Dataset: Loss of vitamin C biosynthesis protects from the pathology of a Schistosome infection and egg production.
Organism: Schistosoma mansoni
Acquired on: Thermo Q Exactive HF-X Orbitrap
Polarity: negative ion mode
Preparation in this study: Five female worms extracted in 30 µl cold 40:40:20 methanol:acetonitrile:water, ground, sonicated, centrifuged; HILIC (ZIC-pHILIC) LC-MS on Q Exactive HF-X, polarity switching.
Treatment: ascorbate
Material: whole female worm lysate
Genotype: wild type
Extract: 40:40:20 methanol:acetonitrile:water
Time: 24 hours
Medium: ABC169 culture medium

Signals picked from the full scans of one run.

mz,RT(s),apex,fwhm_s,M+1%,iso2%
894.623,174,2.4e5,34,-,-
255.158,174,2.2e5,36,-,-
225.088,174,2.1e5,25,-,-
95.980,175,9.1e5,39,-,-
96.977,175,5.3e5,6,-,-
457.236,175,2.1e5,15,-,-
168.050,175,1.8e5,8,-,-
219.028,176,1.8e5,17,-,-
221.155,176,1.6e5,15,-,-
199.072,178,2.6e5,28,-,-
130.957,178,1.9e5,18,-,-
144.992,178,1.8e5,35,-,-
227.023,178,1.7e5,14,-,-
158.090,178,1.2e5,9,-,-
76.970,179,2.4e6,40,-,-
166.051,179,2.1e6,19,8,-
154.947,179,7.7e5,39,-,-
96.977,179,6.9e5,9,-,-
187.109,179,6.5e5,34,-,-
135.051,179,6.3e5,22,-,-
253.015,179,3.2e5,23,-,-
138.056,179,3.0e5,18,-,-
225.008,179,2.6e5,12,-,-
342.146,179,2.4e5,29,-,-
139.040,179,2.3e5,15,-,-
308.187,179,2.0e5,33,-,-
156.067,179,2.0e5,15,-,-
244.130,179,1.9e5,28,-,-
217.014,179,1.6e5,7,-,-
99.020,179,1.6e5,8,-,-
239.140,179,1.5e5,14,-,-
89.043,179,1.3e5,14,-,-
178.072,180,5.1e5,20,-,-
135.036,180,4.6e5,27,-,-
351.221,180,2.4e5,18,-,-
108.022,180,1.7e5,12,-,-
218.103,181,2.4e6,41,-,-
152.986,181,9.8e5,17,-,-
346.133,181,8.9e5,27,-,-
237.092,181,8.6e5,35,-,-
215.982,181,8.4e5,17,-,-
147.066,181,5.4e5,28,-,-
136.991,181,3.1e5,18,-,-
253.218,181,2.9e5,28,-,-
869.611,181,2.1e5,43,-,-
255.225,181,1.9e5,9,-,-
157.006,181,1.6e5,11,-,-
74.025,181,1.5e5,23,-,-
185.028,181,1.4e5,11,-,-
137.036,181,1.4e5,11,-,-
293.080,182,2.1e6,18,-,-
270.102,182,1.7e6,47,-,-
135.050,182,7.7e5,17,-,-
233.022,182,5.8e5,27,-,-
135.034,182,5.0e5,18,-,-
139.938,182,4.6e5,35,-,-
259.120,182,4.2e5,22,-,-
198.054,182,4.1e5,14,-,-
231.135,182,4.0e5,25,-,-
169.098,182,3.9e5,33,-,-
299.027,182,3.9e5,23,-,-
136.948,182,3.5e5,24,-,-
293.176,182,3.2e5,28,-,-
170.997,182,3.0e5,28,-,-
794.570,182,2.2e5,9,-,-
199.134,182,2.1e5,5,-,-
887.557,182,2.1e5,6,-,-
196.011,182,2.0e5,27,-,-
201.125,182,1.9e5,16,-,-
895.626,182,1.8e5,23,-,-
842.556,182,1.7e5,16,-,-
135.103,182,1.7e5,18,-,-
241.145,182,1.5e5,12,-,-
135.028,182,1.3e5,14,-,-
123.904,182,1.3e5,9,-,-
723.516,182,1.2e5,12,-,-
252.124,183,1.3e6,24,-,-
217.119,183,6.7e5,40,-,-
135.054,183,6.0e5,17,-,-
135.057,183,5.2e5,9,-,-
210.088,183,4.2e5,11,-,-
212.075,183,3.2e5,105,-,-
225.432,183,3.2e5,26,-,-
298.157,183,2.2e5,33,-,-
242.013,183,1.7e5,12,-,-
146.025,183,1.5e5,12,-,-
764.525,183,1.4e5,10,-,-
413.267,183,1.4e5,19,-,-
179.035,183,1.2e5,7,-,-
242.177,183,9.9e4,9,-,-
88.004,184,3.4e5,42,-,-
159.103,184,1.4e5,9,-,-
231.033,186,1.7e6,22,-,-
175.038,186,6.2e5,25,-,-
189.040,186,5.8e5,32,-,-
173.045,186,5.2e5,42,-,-
91.055,186,5.1e5,22,-,-
116.072,186,4.9e5,52,-,-
118.059,186,4.1e5,43,-,-
94.998,186,3.7e5,23,-,-
129.039,186,2.1e5,23,-,-
311.296,186,1.8e5,17,-,-
125.024,186,1.8e5,29,-,-
96.985,186,1.5e5,18,-,-
165.041,186,1.4e5,7,-,-
248.114,186,1.4e5,24,-,-
347.137,186,1.4e5,25,-,-
217.048,187,2.4e6,29,12,-
294.083,187,4.8e5,16,-,-
309.054,187,4.7e5,19,-,-
199.038,187,4.6e5,37,-,-
242.967,187,3.3e5,24,-,-
289.070,187,3.2e5,19,-,-
253.128,187,1.9e5,17,-,-
201.113,187,1.9e5,15,-,-
287.090,187,1.9e5,14,-,-
333.072,187,1.3e5,10,-,-
135.974,187,1.2e5,15,-,-
117.079,187,1.2e5,11,-,-
94.982,188,5.7e5,20,-,-
135.056,188,5.7e5,11,-,-
184.984,188,3.2e5,85,-,-
79.957,188,2.8e5,12,-,-
248.085,188,2.0e5,8,-,-
134.633,188,1.9e5,7,-,-
459.327,188,1.9e5,18,-,-
132.929,188,1.6e5,9,-,-
353.035,189,5.9e5,19,-,-
232.925,189,3.3e5,7,-,-
274.120,189,2.6e5,25,-,-
109.942,189,2.4e5,37,-,-
565.140,189,1.7e5,22,-,-
200.039,189,1.7e5,17,-,-
867.595,189,1.7e5,26,-,-
352.923,190,6.7e5,6,-,-
96.977,190,4.4e5,8,-,-
212.060,190,4.4e5,40,-,-
156.998,190,3.9e5,15,-,-
232.979,190,1.9e5,16,-,-
248.085,190,1.4e5,17,-,-
258.146,190,1.3e5,14,-,-
99.045,191,2.3e6,12,-,-
471.131,191,3.8e5,16,-,-
352.042,191,3.5e5,16,-,-
435.052,191,2.7e5,16,-,-
111.022,191,2.6e5,17,-,-
96.009,191,2.1e5,112,-,-
730.091,191,1.8e5,10,-,-
511.083,191,1.6e5,9,-,-
138.020,191,1.4e5,12,-,-
255.238,192,3.6e5,20,-,-
160.868,192,2.6e5,55,-,-
176.039,192,2.5e5,36,-,-
227.093,192,1.9e5,10,-,-
131.037,192,1.9e5,33,-,-
115.940,192,1.7e5,12,-,-
244.965,192,1.6e5,12,-,-
138.940,192,1.5e5,8,-,-
242.176,192,1.4e5,18,-,-
126.019,192,1.4e5,15,-,-
187.060,192,1.3e5,17,-,-
94.964,193,3.9e5,18,-,-
138.987,193,3.1e5,32,-,-
161.082,193,2.9e5,17,-,-
150.028,193,2.3e5,29,-,-
87.030,193,1.9e5,11,-,-
172.958,195,2.7e6,39,-,-
124.991,195,1.5e6,15,-,-
391.005,195,1.2e6,23,22,-
352.065,195,6.8e5,19,39,-
564.137,195,6.8e5,12,-,-
96.977,195,5.2e5,10,-,-
88.263,195,3.9e5,16,-,-
729.087,195,3.8e5,15,-,-
681.324,195,3.5e5,20,-,-
599.348,195,3.0e5,14,-,-
100.012,195,2.9e5,8,-,-
613.336,195,2.7e5,12,-,-
117.929,195,2.2e5,9,-,-
271.105,195,2.2e5,40,-,-
792.555,195,2.1e5,33,-,-
835.534,195,1.9e5,9,-,-
93.035,195,1.9e5,36,-,-
88.264,195,1.9e5,20,-,-
492.110,195,1.8e5,18,-,-
326.197,195,1.7e5,18,-,-
227.023,195,1.6e5,16,-,-
198.954,195,1.5e5,11,-,-
189.113,195,1.3e5,9,-,-
195.046,195,1.2e5,8,-,-
154.966,195,1.0e5,15,-,-
135.074,196,1.5e6,7,-,-
470.128,196,1.5e6,16,-,-
597.304,196,1.2e6,29,-,-
623.321,196,4.6e5,27,35,-
148.906,196,4.2e5,9,-,-
202.109,196,3.4e5,16,-,-
94.998,196,3.2e5,12,-,-
599.590,196,3.0e5,12,-,-
595.289,196,2.8e5,25,-,-
